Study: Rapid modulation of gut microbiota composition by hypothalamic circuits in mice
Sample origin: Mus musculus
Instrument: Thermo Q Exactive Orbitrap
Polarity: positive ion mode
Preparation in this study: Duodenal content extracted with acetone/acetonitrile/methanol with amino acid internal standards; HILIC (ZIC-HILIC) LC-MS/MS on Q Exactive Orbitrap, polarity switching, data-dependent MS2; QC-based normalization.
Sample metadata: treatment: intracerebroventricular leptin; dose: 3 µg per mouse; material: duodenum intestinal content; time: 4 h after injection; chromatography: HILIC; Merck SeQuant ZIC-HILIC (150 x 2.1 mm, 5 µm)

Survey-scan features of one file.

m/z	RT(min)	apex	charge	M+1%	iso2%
60.081	5.24	3.8e5	-	-	-
190.107	5.24	2.6e5	-	-	-
440.337	5.24	2.1e5	-	-	-
440.372	5.24	1.8e5	-	-	-
434.203	5.24	1.7e5	-	-	-
175.071	5.24	1.7e5	-	-	-
300.326	5.24	1.5e5	-	-	-
150.128	5.24	1.4e5	-	-	-
243.170	5.24	1.4e5	-	-	-
113.596	5.24	8.9e4	-	-	-
189.069	5.24	8.5e4	-	-	-
131.081	5.24	6.1e4	-	-	-
158.045	5.24	4.5e4	-	-	-
251.185	5.24	4.4e4	-	-	-
283.175	5.24	4.3e4	-	-	-
68.050	5.24	3.4e4	-	-	-
86.071	5.24	3.0e4	-	-	-
74.097	5.29	9.0e5	-	-	-
286.310	5.29	7.5e5	1	24	-
414.321	5.29	4.9e5	-	-	-
185.107	5.29	3.4e5	-	-	-
663.334	5.29	2.7e5	1	50	-
106.588	5.29	1.1e5	-	-	-
460.377	5.29	5.7e4	-	-	-
164.107	5.29	5.0e4	-	-	-
171.113	5.29	4.5e4	-	-	-
71.060	5.29	3.9e4	-	-	-
170.092	5.29	3.6e4	-	-	-
83.046	5.29	3.2e4	-	-	-
61.040	5.35	1.7e6	-	-	-
414.357	5.35	1.3e6	1	32	5
84.057	5.35	7.2e5	-	-	-
412.342	5.35	4.4e5	1	25	-
277.154	5.35	3.9e5	-	-	-
196.169	5.35	3.3e5	-	-	-
106.084	5.35	1.4e5	-	-	-
284.294	5.35	1.2e5	-	-	-
210.124	5.35	8.1e4	-	-	-
128.082	5.35	7.7e4	-	-	-
85.025	5.35	6.3e4	-	-	-
80.037	5.35	6.2e4	-	-	-
69.068	5.35	3.7e4	-	-	-
202.180	5.35	3.7e4	-	-	-
87.055	5.35	3.3e4	-	-	-
85.027	5.40	4.5e5	-	-	-
410.289	5.40	4.5e5	1	18	-
124.112	5.40	4.1e5	-	-	-
535.321	5.40	3.6e5	-	-	-
420.310	5.40	2.1e5	-	-	-
100.084	5.40	1.6e5	-	-	-
253.093	5.40	1.3e5	-	-	-
384.312	5.40	1.3e5	-	-	-
272.294	5.40	1.1e5	-	-	-
137.107	5.40	8.0e4	-	-	-
156.059	5.46	3.8e5	-	-	-
85.026	5.46	1.2e5	-	-	-
152.058	5.46	4.9e4	-	-	-
69.069	5.46	4.4e4	-	-	-
128.143	5.46	4.0e4	-	-	-
394.295	5.51	1.3e6	1	24	-
386.326	5.51	1.2e6	1	23	-
180.102	5.51	7.9e5	-	-	-
200.164	5.51	7.1e5	1	10	-
83.058	5.51	6.4e5	-	-	-
170.117	5.51	2.6e5	-	-	-
392.279	5.51	2.4e5	1	23	-
866.625	5.51	7.2e4	1	78	-
358.270	5.51	6.4e4	-	-	-
178.123	5.51	4.8e4	-	-	-
100.076	5.56	1.1e6	-	-	-
480.277	5.56	8.4e5	1	29	-
498.288	5.56	6.8e5	1	27	-
142.086	5.56	3.9e5	-	-	-
536.324	5.56	2.1e5	1	22	-
470.347	5.56	1.6e5	1	35	-
470.260	5.56	9.5e4	-	-	-
133.330	5.56	6.4e4	-	-	-
208.119	5.56	5.2e4	-	-	-
838.595	5.56	5.2e4	-	-	-
570.324	5.56	4.6e4	-	-	-
111.092	5.56	4.4e4	-	-	-
114.091	5.62	1.0e6	1	5	-
245.186	5.62	4.3e5	-	-	-
472.276	5.62	3.3e5	1	26	-
154.123	5.62	2.7e5	-	-	-
462.266	5.62	1.2e5	1	35	-
162.103	5.62	1.1e5	-	-	-
92.003	5.62	9.3e4	-	-	-
204.113	5.62	5.9e4	-	-	-
387.187	5.62	4.7e4	-	-	-
498.324	5.67	9.2e5	1	33	-
146.111	5.67	1.6e5	-	-	-
371.229	5.67	1.3e5	-	-	-
146.124	5.67	1.2e5	-	-	-
333.122	5.67	9.5e4	-	-	-
515.352	5.67	6.8e4	-	-	-
146.109	5.67	6.7e4	-	-	-
210.092	5.67	5.3e4	-	-	-
146.070	5.67	4.8e4	-	-	-
208.080	5.67	4.7e4	-	-	-
104.071	5.73	5.8e5	-	-	-
356.279	5.73	3.9e5	1	16	-
358.295	5.73	3.4e5	-	-	-
842.626	5.73	3.0e5	1	59	17
357.213	5.73	2.7e5	-	-	-
271.092	5.73	2.3e5	-	-	-
387.223	5.73	1.8e5	1	25	-
366.264	5.73	1.7e5	1	23	-
537.353	5.73	1.7e5	-	-	-
444.332	5.73	1.4e5	-	-	-
87.044	5.73	1.4e5	-	-	-
440.250	5.73	1.1e5	-	-	-
513.302	5.73	1.1e5	-	-	-
147.115	5.73	9.2e4	-	-	-
298.176	5.73	8.8e4	-	-	-
357.177	5.73	6.8e4	-	-	-
840.609	5.73	6.4e4	-	-	-
303.071	5.73	5.7e4	-	-	-
769.364	5.73	5.2e4	-	-	-
550.341	5.73	5.1e4	-	-	-
644.400	5.73	4.8e4	-	-	-
414.235	5.73	4.0e4	-	-	-
140.071	5.73	3.2e4	-	-	-
72.044	5.73	3.1e4	-	-	-
492.186	5.78	8.3e5	1	26	-
190.050	5.78	5.5e5	1	11	-
519.310	5.78	3.9e5	1	29	-
593.333	5.78	3.7e5	1	40	-
410.105	5.78	3.4e5	-	-	-
150.091	5.78	3.1e5	-	-	-
178.126	5.78	1.7e5	-	-	-
573.324	5.78	1.1e5	-	-	-
442.316	5.78	8.2e4	-	-	-
274.139	5.78	6.4e4	-	-	-
502.284	5.78	6.2e4	-	-	-
389.184	5.78	4.0e4	-	-	-
642.382	5.78	3.9e4	-	-	-
206.048	5.84	1.2e6	-	-	-
342.263	5.84	6.8e5	1	19	-
382.258	5.84	2.8e5	-	-	-
438.321	5.84	2.5e5	1	25	-
383.228	5.84	1.8e5	-	-	-
591.317	5.84	1.2e5	-	-	-
158.118	5.84	1.0e5	-	-	-
824.487	5.84	9.0e4	-	-	-
468.282	5.84	7.2e4	-	-	-
277.158	5.84	7.0e4	-	-	-
719.323	5.84	5.8e4	-	-	-
662.320	5.84	5.4e4	-	-	-
81.065	5.84	4.3e4	-	-	-
242.150	5.84	3.8e4	-	-	-
264.159	5.89	8.5e5	1	16	-
84.057	5.89	6.8e5	-	-	-
496.272	5.89	5.5e5	1	34	-
548.336	5.89	5.1e5	1	30	-
206.117	5.89	1.5e5	-	-	-
187.098	5.89	1.4e5	-	-	-
414.285	5.89	1.3e5	-	-	-
299.232	5.89	1.2e5	-	-	-
132.826	5.89	9.9e4	-	-	-
478.261	5.89	9.4e4	-	-	-
340.248	5.89	8.9e4	-	-	-
279.170	5.89	8.8e4	-	-	-
771.380	5.89	8.5e4	-	-	-
260.124	5.89	6.6e4	-	-	-
400.321	5.89	4.8e4	-	-	-
328.248	5.94	7.4e4	-	-	-
95.056	5.94	3.8e4	-	-	-
133.076	5.94	3.5e4	-	-	-
102.128	6.00	1.6e6	1	7	-
529.294	6.00	1.2e6	1	31	-
512.267	6.00	1.8e5	-	-	-
228.159	6.00	5.4e4	-	-	-
436.305	6.00	4.8e4	-	-	-
506.278	6.05	1.6e6	-	-	-
316.248	6.05	1.2e6	1	20	-
654.381	6.05	1.2e6	1	33	-
104.071	6.05	7.0e5	1	5	-
329.182	6.05	5.2e5	1	14	-
408.310	6.05	3.3e5	1	24	-
83.081	6.05	2.9e5	-	-	-
130.123	6.05	1.8e5	-	-	-
344.254	6.05	1.2e5	-	-	-
145.097	6.05	9.9e4	-	-	-
207.051	6.05	9.7e4	-	-	-
190.097	6.05	9.4e4	-	-	-
428.250	6.05	7.1e4	-	-	-
210.055	6.05	5.7e4	-	-	-
181.133	6.05	5.3e4	-	-	-
95.063	6.05	5.0e4	-	-	-
123.092	6.05	4.8e4	-	-	-
145.108	6.05	4.7e4	-	-	-
136.076	6.05	3.6e4	-	-	-
200.103	6.05	3.0e4	-	-	-
118.086	6.11	1.9e6	-	-	-
391.197	6.11	1.3e6	-	-	-
156.138	6.11	8.0e5	1	10	-
412.305	6.11	7.0e5	1	25	-
72.081	6.11	5.8e5	-	-	-
174.149	6.11	4.9e5	-	-	-
